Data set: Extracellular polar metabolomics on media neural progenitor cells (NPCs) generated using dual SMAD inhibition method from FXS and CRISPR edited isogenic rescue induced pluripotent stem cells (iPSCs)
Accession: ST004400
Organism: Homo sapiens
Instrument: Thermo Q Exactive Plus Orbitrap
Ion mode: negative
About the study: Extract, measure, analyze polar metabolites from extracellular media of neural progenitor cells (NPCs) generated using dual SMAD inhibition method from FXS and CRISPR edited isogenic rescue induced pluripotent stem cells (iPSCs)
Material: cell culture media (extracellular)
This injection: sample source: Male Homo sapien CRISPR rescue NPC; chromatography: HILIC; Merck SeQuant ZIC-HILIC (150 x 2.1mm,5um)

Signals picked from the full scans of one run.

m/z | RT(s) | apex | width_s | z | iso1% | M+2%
172.051 | 47 | 9.7e4 | 7 | - | - | -
197.083 | 47 | 8.3e4 | 10 | - | - | -
216.052 | 47 | 7.6e4 | 14 | - | - | -
107.060 | 47 | 7.0e4 | 6 | - | - | -
186.041 | 47 | 6.9e4 | 10 | - | - | -
197.057 | 47 | 6.8e4 | 9 | - | - | -
181.051 | 47 | 6.3e4 | 13 | - | - | -
92.013 | 47 | 6.0e4 | 9 | - | - | -
220.083 | 47 | 5.9e4 | 7 | - | - | -
110.071 | 48 | 5.9e4 | 7 | - | - | -
167.045 | 48 | 5.8e4 | 12 | - | - | -
140.071 | 50 | 6.9e4 | 10 | - | - | -
134.041 | 53 | 7.0e4 | 27 | - | - | -
164.115 | 53 | 6.7e4 | 7 | - | - | -
154.050 | 54 | 7.4e4 | 40 | - | - | -
181.061 | 54 | 6.1e4 | 16 | - | - | -
103.002 | 54 | 5.8e4 | 6 | - | - | -
141.029 | 57 | 7.5e4 | 7 | - | - | -
172.969 | 57 | 7.3e4 | 16 | - | - | -
123.066 | 57 | 7.0e4 | 6 | - | - | -
149.082 | 57 | 6.4e4 | 7 | - | - | -
174.041 | 58 | 6.7e4 | 14 | - | - | -
90.970 | 58 | 6.2e4 | 10 | - | - | -
215.093 | 60 | 6.6e4 | 22 | - | - | -
123.901 | 61 | 7.1e4 | 46 | - | - | -
114.935 | 61 | 5.9e4 | 9 | - | - | -
121.059 | 63 | 8.7e4 | 10 | - | - | -
158.054 | 63 | 8.5e4 | 16 | - | - | -
187.098 | 63 | 8.3e4 | 29 | - | - | -
168.049 | 63 | 6.7e4 | 61 | - | - | -
142.022 | 63 | 6.0e4 | 6 | - | - | -
206.068 | 63 | 5.9e4 | 10 | - | - | -
157.086 | 64 | 7.1e4 | 72 | - | - | -
197.082 | 69 | 7.7e4 | 14 | - | - | -
106.036 | 69 | 7.4e4 | 23 | - | - | -
150.055 | 69 | 6.8e4 | 7 | - | - | -
170.081 | 69 | 6.8e4 | 92 | - | - | -
106.048 | 69 | 6.7e4 | 6 | - | - | -
187.073 | 69 | 6.6e4 | 13 | - | - | -
220.083 | 69 | 5.9e4 | 19 | - | - | -
108.032 | 70 | 1.0e5 | 6 | - | - | -
157.013 | 70 | 8.8e4 | 94 | - | - | -
126.030 | 70 | 7.9e4 | 14 | - | - | -
115.029 | 70 | 7.7e4 | 19 | - | - | -
92.032 | 70 | 7.0e4 | 6 | - | - | -
188.038 | 70 | 6.2e4 | 26 | - | - | -
122.054 | 71 | 7.3e4 | 14 | - | - | -
80.010 | 71 | 6.0e4 | 12 | - | - | -
139.014 | 73 | 7.7e4 | 13 | - | - | -
103.998 | 73 | 5.9e4 | 7 | - | - | -
179.034 | 74 | 6.4e4 | 17 | - | - | -
148.039 | 74 | 5.8e4 | 9 | - | - | -
121.028 | 77 | 1.5e5 | 36 | - | - | -
181.071 | 77 | 7.4e4 | 49 | - | - | -
76.003 | 79 | 3.1e5 | 9 | - | - | -
100.998 | 79 | 1.2e5 | 7 | - | - | -
137.046 | 80 | 1.0e5 | 29 | - | - | -
178.073 | 80 | 9.4e4 | 40 | - | - | -
122.054 | 80 | 8.3e4 | 27 | - | - | -
149.054 | 80 | 8.3e4 | 10 | - | - | -
187.098 | 80 | 7.7e4 | 29 | - | - | -
84.019 | 80 | 7.4e4 | 7 | - | - | -
73.016 | 80 | 7.4e4 | 17 | - | - | -
84.044 | 80 | 6.4e4 | 7 | - | - | -
104.024 | 82 | 1.5e5 | 9 | - | - | -
92.032 | 82 | 1.1e5 | 52 | - | - | -
189.041 | 82 | 1.1e5 | 79 | - | - | -
135.038 | 82 | 9.4e4 | 32 | - | - | -
215.093 | 82 | 9.2e4 | 53 | - | - | -
119.043 | 82 | 8.9e4 | 6 | - | - | -
187.081 | 82 | 8.8e4 | 25 | - | - | -
154.061 | 82 | 8.8e4 | 66 | - | - | -
175.025 | 82 | 8.2e4 | 62 | - | - | -
164.057 | 82 | 7.5e4 | 22 | - | - | -
164.065 | 82 | 7.4e4 | 9 | - | - | -
176.093 | 82 | 6.8e4 | 7 | - | - | -
122.043 | 82 | 6.8e4 | 17 | - | - | -
189.089 | 82 | 6.7e4 | 23 | - | - | -
186.041 | 82 | 6.5e4 | 13 | - | - | -
172.969 | 82 | 5.9e4 | 7 | - | - | -
180.041 | 82 | 5.9e4 | 20 | - | - | -
155.035 | 83 | 1.4e5 | 16 | - | - | -
172.051 | 83 | 1.1e5 | 19 | - | - | -
197.082 | 83 | 8.8e4 | 27 | - | - | -
144.019 | 83 | 8.5e4 | 16 | - | - | -
174.041 | 83 | 7.3e4 | 14 | - | - | -
195.067 | 83 | 6.8e4 | 12 | - | - | -
181.051 | 83 | 6.8e4 | 12 | - | - | -
213.078 | 84 | 1.0e5 | 100 | - | - | -
131.043 | 84 | 8.5e4 | 16 | - | - | -
164.034 | 84 | 7.2e4 | 68 | - | - | -
134.041 | 84 | 6.6e4 | 14 | - | - | -
111.044 | 84 | 6.4e4 | 19 | - | - | -
154.050 | 84 | 5.8e4 | 9 | - | - | -
201.089 | 86 | 1.4e5 | 40 | - | - | -
172.070 | 86 | 9.8e4 | 49 | - | - | -
144.066 | 86 | 9.5e4 | 98 | - | - | -
115.029 | 86 | 8.4e4 | 16 | - | - | -
206.068 | 86 | 7.1e4 | 16 | - | - | -
167.045 | 86 | 6.9e4 | 9 | - | - | -
220.083 | 86 | 6.9e4 | 4 | - | - | -
97.003 | 87 | 1.8e5 | 23 | - | - | -
79.029 | 87 | 1.3e5 | 20 | - | - | -
218.068 | 87 | 1.2e5 | 39 | - | - | -
123.066 | 87 | 1.1e5 | 27 | - | - | -
187.073 | 87 | 9.8e4 | 50 | - | - | -
212.057 | 87 | 9.8e4 | 104 | - | - | -
149.082 | 87 | 9.4e4 | 27 | - | - | -
190.061 | 87 | 8.1e4 | 50 | - | - | -
197.057 | 87 | 7.9e4 | 13 | - | - | -
109.051 | 87 | 7.9e4 | 7 | - | - | -
146.046 | 87 | 7.0e4 | 16 | - | - | -
216.052 | 87 | 6.5e4 | 32 | - | - | -
92.013 | 87 | 6.4e4 | 6 | - | - | -
152.071 | 87 | 5.9e4 | 7 | - | - | -
174.961 | 89 | 6.1e4 | 7 | - | - | -
150.055 | 89 | 5.8e4 | 12 | - | - | -
163.050 | 90 | 5.9e4 | 6 | - | - | -
214.109 | 92 | 7.7e4 | 17 | - | - | -
125.071 | 92 | 6.9e4 | 10 | - | - | -
76.987 | 93 | 7.1e4 | 9 | - | - | -
84.044 | 95 | 6.3e4 | 9 | - | - | -
84.019 | 96 | 1.1e5 | 20 | - | - | -
123.030 | 96 | 8.4e4 | 9 | - | - | -
149.071 | 96 | 8.2e4 | 32 | - | - | -
139.039 | 96 | 7.8e4 | 26 | - | - | -
144.019 | 96 | 7.1e4 | 6 | - | - | -
107.060 | 96 | 6.3e4 | 7 | - | - | -
149.993 | 96 | 5.9e4 | 17 | - | - | -
160.070 | 97 | 7.0e4 | 17 | - | - | -
204.052 | 97 | 6.7e4 | 27 | - | - | -
188.038 | 97 | 6.1e4 | 12 | - | - | -
174.961 | 97 | 5.9e4 | 9 | - | - | -
83.032 | 102 | 8.1e4 | 6 | - | - | -
180.041 | 102 | 6.9e4 | 6 | - | - | -
175.025 | 102 | 6.5e4 | 20 | - | - | -
84.044 | 102 | 6.3e4 | 6 | - | - | -
90.970 | 102 | 6.3e4 | 17 | - | - | -
152.082 | 102 | 6.0e4 | 6 | - | - | -
219.088 | 103 | 7.0e4 | 20 | - | - | -
134.041 | 105 | 6.3e4 | 16 | - | - | -
143.070 | 105 | 6.0e4 | 6 | - | - | -
103.002 | 106 | 7.6e4 | 9 | - | - | -
115.014 | 107 | 1.8e5 | 9 | - | - | -
158.054 | 107 | 1.3e5 | 50 | - | - | -
172.070 | 107 | 1.3e5 | 36 | - | - | -
108.032 | 107 | 1.2e5 | 61 | - | - | -
115.029 | 107 | 1.1e5 | 22 | - | - | -
106.048 | 107 | 9.7e4 | 16 | - | - | -
132.038 | 107 | 9.3e4 | 12 | - | - | -
149.082 | 107 | 8.8e4 | 12 | - | - | -
126.030 | 107 | 7.8e4 | 23 | - | - | -
153.066 | 107 | 7.1e4 | 10 | - | - | -
141.029 | 107 | 7.0e4 | 6 | - | - | -
181.050 | 107 | 6.5e4 | 13 | - | - | -
149.993 | 107 | 6.3e4 | 10 | - | - | -
316.095 | 109 | 1.2e5 | 10 | - | - | -
94.040 | 109 | 1.2e5 | 33 | - | - | -
116.958 | 109 | 7.5e4 | 14 | - | - | -
154.050 | 109 | 7.1e4 | 16 | - | - | -
167.045 | 109 | 6.6e4 | 19 | - | - | -
187.097 | 109 | 6.3e4 | 14 | - | - | -
633.199 | 109 | 1.4e5 | 7 | 1 | 33 | -
149.054 | 110 | 8.8e4 | 6 | - | - | -
139.014 | 110 | 8.5e4 | 30 | - | - | -
174.041 | 110 | 7.6e4 | 7 | - | - | -
124.059 | 110 | 6.8e4 | 16 | - | - | -
140.071 | 110 | 6.4e4 | 14 | - | - | -
172.969 | 110 | 6.1e4 | 10 | - | - | -
165.040 | 112 | 2.1e5 | 16 | - | - | -
223.028 | 112 | 8.7e4 | 16 | - | - | -
220.083 | 112 | 6.9e4 | 9 | - | - | -
188.038 | 112 | 6.1e4 | 6 | - | - | -
175.025 | 113 | 7.6e4 | 14 | - | - | -
186.041 | 113 | 6.5e4 | 14 | - | - | -
239.060 | 114 | 1.1e5 | 16 | - | - | -
252.073 | 115 | 1.7e5 | 7 | - | - | -
251.096 | 115 | 6.4e4 | 7 | - | - | -
148.039 | 116 | 7.5e4 | 20 | - | - | -
353.049 | 116 | 7.5e4 | 13 | 1 | 18 | -
235.065 | 116 | 7.3e4 | 7 | - | - | -
374.245 | 116 | 6.6e5 | 9 | 1 | 21 | 3
321.074 | 118 | 1.3e5 | 7 | 1 | 7 | -
154.983 | 118 | 1.2e5 | 113 | - | - | -
116.906 | 118 | 9.2e4 | 19 | - | - | -
103.002 | 118 | 8.4e4 | 12 | - | - | -
197.092 | 118 | 8.0e4 | 40 | - | - | -
165.018 | 118 | 6.7e4 | 13 | - | - | -
268.068 | 118 | 6.6e4 | 9 | - | - | -
180.041 | 118 | 6.4e4 | 13 | - | - | -
210.931 | 119 | 1.8e5 | 17 | - | - | -
132.867 | 119 | 8.7e4 | 23 | - | - | -
114.935 | 119 | 7.3e4 | 19 | - | - | -
269.140 | 119 | 1.2e5 | 9 | 1 | 11 | -
286.912 | 120 | 1.9e5 | 17 | - | - | -
155.035 | 120 | 1.5e5 | 27 | - | - | -
169.833 | 120 | 1.1e5 | 17 | - | - | -
170.046 | 120 | 1.0e5 | 32 | - | - | -
121.059 | 120 | 9.5e4 | 53 | - | - | -
149.054 | 120 | 8.6e4 | 12 | - | - | -
